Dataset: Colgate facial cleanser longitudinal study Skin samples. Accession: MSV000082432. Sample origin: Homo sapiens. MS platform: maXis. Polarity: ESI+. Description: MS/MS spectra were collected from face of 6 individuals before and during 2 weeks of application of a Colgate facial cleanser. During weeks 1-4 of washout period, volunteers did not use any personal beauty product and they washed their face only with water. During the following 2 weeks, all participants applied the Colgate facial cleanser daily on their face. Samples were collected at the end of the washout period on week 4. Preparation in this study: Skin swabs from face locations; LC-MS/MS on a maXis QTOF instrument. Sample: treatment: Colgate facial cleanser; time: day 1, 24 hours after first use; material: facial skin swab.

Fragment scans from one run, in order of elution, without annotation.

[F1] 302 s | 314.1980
strong (>30%): 149.061 151.115 169.085 217.219 219.218 234.244 280.262
medium (5-30%): 99.042 112.074 127.108 149.089 155.176 156.186 188.112 195.136 209.114 236.212 237.224 251.174 251.196 255.156 279.235 295.224 295.261 298.179 304.297

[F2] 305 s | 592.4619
strong (>30%): 316.282
medium (5-30%): 280.262 281.266 298.272 299.165 300.168 317.282
weak (<5%): 79.055 83.085 97.103 133.086 163.112 164.085 179.079 183.116 197.190 207.110 250.253 251.264 263.246 315.112 316.140 317.172 333.138 351.145 447.757 485.329 573.356

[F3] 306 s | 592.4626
strong (>30%): 299.161 316.288
medium (5-30%): 95.086 97.100 125.090 133.104 163.116 167.074 177.126 201.161 218.073 225.109 227.129 245.124 250.259 258.199 260.249 263.238 280.249 294.204 298.283 300.163 309.194 351.145 352.258 419.237 467.250 574.372

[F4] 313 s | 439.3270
strong (>30%): 177.112 327.199 437.192 439.328
medium (5-30%): 89.061 133.084 135.080 151.111 157.155 201.186 221.136 239.148 245.213 328.205 351.156 352.161
weak (<5%): 100.070 101.064 117.090 158.163 237.168 261.239 267.201 268.177 279.238 290.238 323.169 371.161

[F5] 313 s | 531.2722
strong (>30%): 119.084
medium (5-30%): 118.088 120.089 125.091 133.061 153.088 157.104 161.099 171.120 173.136 183.099 189.128 193.167 199.067 225.132 230.256 233.138 237.227 263.131 267.184 279.201 355.189 397.210 453.346 478.381 511.383 529.229 531.269

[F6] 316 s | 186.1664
strong (>30%): 128.108 142.121 186.164
medium (5-30%): 100.077 107.069 112.074 114.089 125.092 129.108 143.121 149.136 156.136 181.121 182.141
weak (<5%): 171.106

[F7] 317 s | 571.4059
strong (>30%): 133.087 177.113 571.404
medium (5-30%): 89.060 117.093 131.070 208.151 230.252 245.211 248.173 251.137 259.174 261.181 265.164 278.217 283.173 299.166 309.191 337.164 383.251 425.294 459.246 459.288 469.281 489.376 523.307 527.365 553.288

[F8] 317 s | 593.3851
strong (>30%): 593.387
medium (5-30%): 123.087 127.113 137.057 151.081 157.102 161.099 178.085 184.074 203.106 211.168 221.148 247.057 264.173 284.197 307.198 309.171 321.142 369.165 435.257
weak (<5%): 175.079 189.083 265.072 318.132 327.158 382.314 405.193 533.312

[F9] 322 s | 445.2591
strong (>30%): 151.099 305.266
medium (5-30%): 99.043 123.117 135.091 135.118 141.130 162.137 178.166 195.119 196.129 231.068 244.219 259.169 296.178 306.271 317.240 333.143 343.223 349.289 350.295 361.176 362.174 363.136 363.159 371.152 379.158 397.193

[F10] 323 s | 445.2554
strong (>30%): 305.268
medium (5-30%): 133.086 151.095 195.120 231.049 306.271 349.290 351.157 374.161
weak (<5%): 93.069 141.123 155.184 173.126 211.181 240.198 254.097 262.148 279.232 295.209 307.224 307.267 323.269 335.220 352.159 361.175 366.325 379.192 442.337

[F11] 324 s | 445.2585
strong (>30%): 305.270
medium (5-30%): 133.087 151.099 306.271 349.293
weak (<5%): 89.057 141.134 181.119 181.163 188.111 195.129 196.133 249.153 275.090 277.307 282.142 291.188 307.285 315.138 333.157 341.335 362.170 366.316 379.185 380.188 385.234 397.194 443.303

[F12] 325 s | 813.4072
strong (>30%): 327.249 429.187
medium (5-30%): 328.253 430.186 733.446 734.447
weak (<5%): 97.061 111.083 149.058 157.118 250.119 325.206 329.268 336.291 350.234 352.139 407.210 408.208 409.223 431.194 441.161 621.341 703.401 729.981 730.961 735.460 735.511 813.406

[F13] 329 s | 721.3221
strong (>30%): 327.250 407.207
medium (5-30%): 93.071 153.092 184.066 318.298 328.254 367.177 621.416
weak (<5%): 127.073 161.102 177.117 220.143 223.127 229.150 233.158 239.089 283.177 301.292 322.297 365.198 369.247 375.260 387.244 391.291 424.182 643.497 719.503

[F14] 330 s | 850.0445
strong (>30%): 371.276 808.001 850.044
medium (5-30%): 327.253 349.299 372.288 407.211 451.235 467.194 543.967 675.984 809.003
weak (<5%): 105.075 299.925 328.257 359.946 366.322 385.289 387.245 408.221 431.947 446.295 563.965 564.958 583.976 675.877 693.982 695.990

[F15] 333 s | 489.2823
strong (>30%): 349.295
medium (5-30%): 177.112 195.126 350.299 393.317 410.351 429.256
weak (<5%): 85.101 89.060 113.131 133.088 145.097 151.099 153.090 155.179 187.000 196.121 229.117 239.144 279.192 293.167 351.304 362.899 394.335 408.335 411.362 430.259 453.349

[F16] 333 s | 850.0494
strong (>30%): 808.002 850.055
medium (5-30%): 245.938 328.975 371.275 451.232 543.960 655.962 675.980 809.008
weak (<5%): 177.167 226.990 246.921 348.974 359.947 368.982 391.984 401.948 422.211 431.948 432.930 451.964 523.936 676.964 677.017 693.964 808.078 810.009

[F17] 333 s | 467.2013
strong (>30%): 467.200
medium (5-30%): 153.086 171.167 176.095 205.127 211.134 227.200 229.148 230.160 234.074 236.195 245.148 247.160 249.182 273.172 274.171 295.322 299.192 317.217 361.223 385.303 387.244 388.259 389.246 402.212 405.251 406.260 449.295

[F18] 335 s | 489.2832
strong (>30%): 393.321 410.348
medium (5-30%): 133.087 177.112 239.150 349.293 394.326 411.348
weak (<5%): 85.103 86.103 89.062 151.101 155.177 195.122 196.131 199.204 219.142 240.151 276.209 303.176 350.193 350.309 393.377 408.346 411.222 412.344 421.130 471.250

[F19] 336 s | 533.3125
strong (>30%): 393.321
medium (5-30%): 133.088 177.114 239.152 243.231 394.325 437.349 454.380 455.381
weak (<5%): 89.058 91.053 125.094 139.049 176.117 184.076 186.147 203.151 240.158 245.191 283.179 345.249 395.339 438.337 455.241 473.275 474.271 475.272 514.351

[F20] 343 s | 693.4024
strong (>30%): 342.271 359.186 614.463
medium (5-30%): 99.083 115.079 148.990 165.057 171.114 178.118 193.159 243.239 245.136 288.264 293.017 309.195 314.982 341.263 360.191 367.195 375.308 390.990 397.257 406.181 421.220 422.228 431.326 481.367 613.437

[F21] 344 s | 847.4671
strong (>30%): 767.512 807.999
medium (5-30%): 319.931 675.981 768.518 809.005
weak (<5%): 228.909 248.914 272.221 276.979 299.924 317.931 328.963 332.987 359.947 385.297 391.929 411.942 449.959 451.942 523.949 543.952 563.959 583.976 655.977 676.994 696.002 810.008

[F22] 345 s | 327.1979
strong (>30%): 91.052 109.101 121.105 131.104 133.096 139.109 149.057 165.120 171.011 179.145 199.053 201.190 214.090 224.073 237.221 283.212 291.193 307.227 311.254
medium (5-30%): 268.255

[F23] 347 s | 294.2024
strong (>30%): 121.058 123.119 143.088 155.108 163.151 205.122 220.922 231.183 235.124 260.133 275.195 277.217 278.224 292.245
medium (5-30%): 139.028

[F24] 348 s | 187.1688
strong (>30%): 187.167
medium (5-30%): 84.091 97.006 101.057 103.073 109.097 117.089 136.121 145.122

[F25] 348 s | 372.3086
strong (>30%): 268.264 269.265
medium (5-30%): 99.046 133.083 157.118 193.123 193.161 213.144 272.088 303.176 305.042 311.215 313.237 325.233 367.877
weak (<5%): 211.129

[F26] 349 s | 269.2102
strong (>30%): 109.062 128.103 141.127 205.190 217.196 223.212 225.220 231.209 233.154 251.168 251.194 252.200 269.208
medium (5-30%): 211.127 250.161

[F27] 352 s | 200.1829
strong (>30%): 107.085 109.096 128.107 142.125 153.090 161.137 163.141 168.138 170.153 176.969 182.152 184.169
medium (5-30%): 157.143 181.158

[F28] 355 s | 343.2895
strong (>30%): 106.050 142.119 187.149 240.231 255.235 259.181 265.217 341.276
medium (5-30%): 139.154 162.139 163.076 183.103 201.098 221.117 239.168 277.229 284.296 310.208 327.197 329.199

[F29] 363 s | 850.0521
strong (>30%): 808.001 850.049
medium (5-30%): 245.934 299.926 543.957 675.993 809.009
weak (<5%): 162.097 227.940 246.926 247.927 248.917 289.949 302.929 319.929 391.938 431.943 432.935 451.953 471.963 485.262 503.986 563.965 655.980 694.003 695.993 810.003 847.501

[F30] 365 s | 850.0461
strong (>30%): 808.000 850.051
medium (5-30%): 255.235 256.232 272.256 273.237 273.258 299.930 543.968 675.975 809.006
weak (<5%): 115.073 175.990 238.225 247.926 250.911 271.234 319.934 339.935 359.939 431.959 451.950 471.959 563.980 655.973 695.981 696.021 810.004

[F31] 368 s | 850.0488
strong (>30%): 808.003 850.053
medium (5-30%): 543.959 563.973 675.980 809.032
weak (<5%): 203.175 225.932 228.910 236.960 236.983 254.972 297.927 297.950 299.933 319.940 359.941 411.946 431.957 451.952 462.011 523.958 583.968 635.991 655.985 676.984 696.016 810.011

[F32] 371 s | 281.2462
strong (>30%): 97.097 97.126 119.084 127.071 143.105 149.093 151.145 165.118 167.142 175.146 184.155 189.169 199.163 203.124 207.046 219.141 242.286 243.213 245.229 246.237 263.230 264.243 265.209
medium (5-30%): 111.113 166.981 211.169 245.154 262.230

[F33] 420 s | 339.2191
strong (>30%): 193.121 217.138 291.194 337.258
medium (5-30%): 76.038 100.081 117.069 125.130 136.084 141.121 156.135 165.089 167.111 171.098 179.142 191.139 194.118 223.169 257.180 287.235 292.198 296.305 301.248 305.243 307.254 320.270 321.216 337.100

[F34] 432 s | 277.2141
strong (>30%): 277.211
medium (5-30%): 138.051 139.056 141.088 177.128 237.219 261.262

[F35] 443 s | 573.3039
strong (>30%): 493.407 494.410 573.303
medium (5-30%): 133.086 177.111 283.175 299.298 495.411
weak (<5%): 89.059 97.098 111.082 117.092 127.147 153.100 175.094 178.115 239.147 255.267 257.067 307.219 343.322 361.343 449.383 453.351 454.356 493.341 511.425 571.359

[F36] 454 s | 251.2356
strong (>30%): 251.233
medium (5-30%): 91.053 93.069 97.098 123.121 124.118 154.128 161.134 175.076 175.156 181.149 183.167 189.165 233.223
weak (<5%): 95.090

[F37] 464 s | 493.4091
strong (>30%): 89.060 133.087 177.113 283.174 491.331
medium (5-30%): 85.096 111.121 127.146 131.074 132.104 147.083 155.176 174.122 175.091 191.187 195.132 211.245 225.265 227.127 239.117 239.152 251.174 283.260 284.180 299.294 343.318 454.329 491.284

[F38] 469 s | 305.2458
strong (>30%): 305.244
medium (5-30%): 89.063 107.069 169.102 191.062 209.163 251.196
weak (<5%): 215.173

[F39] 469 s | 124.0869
strong (>30%): 123.965 124.086
weak (<5%): 123.085 124.450

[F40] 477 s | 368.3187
strong (>30%): 368.314
medium (5-30%): 107.089 109.103 145.097 159.109 162.126 163.150 164.146 165.157 174.983 185.129 189.138 194.164 199.058 227.158 245.227 246.224 247.238 255.197 273.250 278.269 280.260 285.011 304.295 323.259 326.293 351.326 366.206

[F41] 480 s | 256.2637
strong (>30%): 256.260
medium (5-30%): 112.119 123.116 224.215 238.219
weak (<5%): 190.795 190.938 237.172

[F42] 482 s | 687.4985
strong (>30%): 687.500
weak (<5%): 95.049 95.093 139.111 167.095 224.177 239.179 269.241 280.162 282.161 324.242 331.232 333.209 349.162 354.103 361.132 379.268 390.242 471.344 509.837 587.361 626.454 648.065 668.492 684.499 685.461 685.490 685.994

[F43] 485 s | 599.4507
strong (>30%): 599.449
medium (5-30%): 564.501 582.512 583.516
weak (<5%): 109.065 133.099 153.173 169.100 179.142 186.154 195.021 250.223 277.145 280.267 281.279 298.273 312.253 338.104 341.275 364.320 387.341 433.325 457.318 546.490 584.522 596.454 596.502 597.417

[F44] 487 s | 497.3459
strong (>30%): 497.345
medium (5-30%): 495.357
weak (<5%): 101.059 109.102 111.080 116.994 133.087 135.076 153.121 161.080 163.144 179.064 184.109 194.130 215.106 230.145 238.119 263.159 351.211 385.374 389.266 439.338 440.354 480.398 483.379 494.389 495.132 495.190

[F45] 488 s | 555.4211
strong (>30%): 555.422
medium (5-30%): 153.094 291.217 553.377
weak (<5%): 103.075 133.089 138.097 235.174 236.199 253.097 254.250 269.243 271.160 279.195 283.179 296.043 311.290 321.230 323.149 335.154 437.247 480.346 537.383 539.389 552.387 552.641 553.248 553.323

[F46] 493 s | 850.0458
strong (>30%): 808.005 850.052
medium (5-30%): 229.922 319.928 339.937 365.198 543.965 563.971 655.968 675.985 808.993 846.570 847.589
weak (<5%): 363.195 423.322 450.343 463.257 466.305 471.968 501.316 523.966 541.318 564.014 603.463 656.976 666.378 696.962 848.484

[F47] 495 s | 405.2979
strong (>30%): 405.294
medium (5-30%): 171.013 218.204 267.154 285.059 345.230 358.162 365.282 371.207 403.309 403.364

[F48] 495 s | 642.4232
strong (>30%): 177.110 295.198 325.276 349.261 489.339 639.460 642.431
medium (5-30%): 103.076 117.087 127.142 133.084 177.093 255.230 311.143 316.170 317.170 341.204 341.371 343.222 343.310 344.220 363.211 401.343 483.282 491.331 525.299 525.398 640.414

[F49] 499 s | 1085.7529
strong (>30%): 1085.747
weak (<5%): 194.116 222.131 237.140 261.148 341.344 349.036 349.266 398.298 407.248 409.330 426.368 463.340 507.250 524.275 574.312 615.394 624.425 637.429 639.449 641.333 675.374 1032.482 1081.802 1082.657 1083.667 1083.711 1083.762

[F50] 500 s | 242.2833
strong (>30%): 242.282
medium (5-30%): 163.143

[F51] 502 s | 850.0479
strong (>30%): 808.000 850.056
medium (5-30%): 101.098 245.936 351.140 368.987 411.944 451.951 460.988 467.378 469.288 543.973 553.998 563.954 564.000 675.983 676.991 796.594 809.012 847.574
weak (<5%): 234.957 254.972 295.224 297.964 449.972 535.373 537.345 810.027
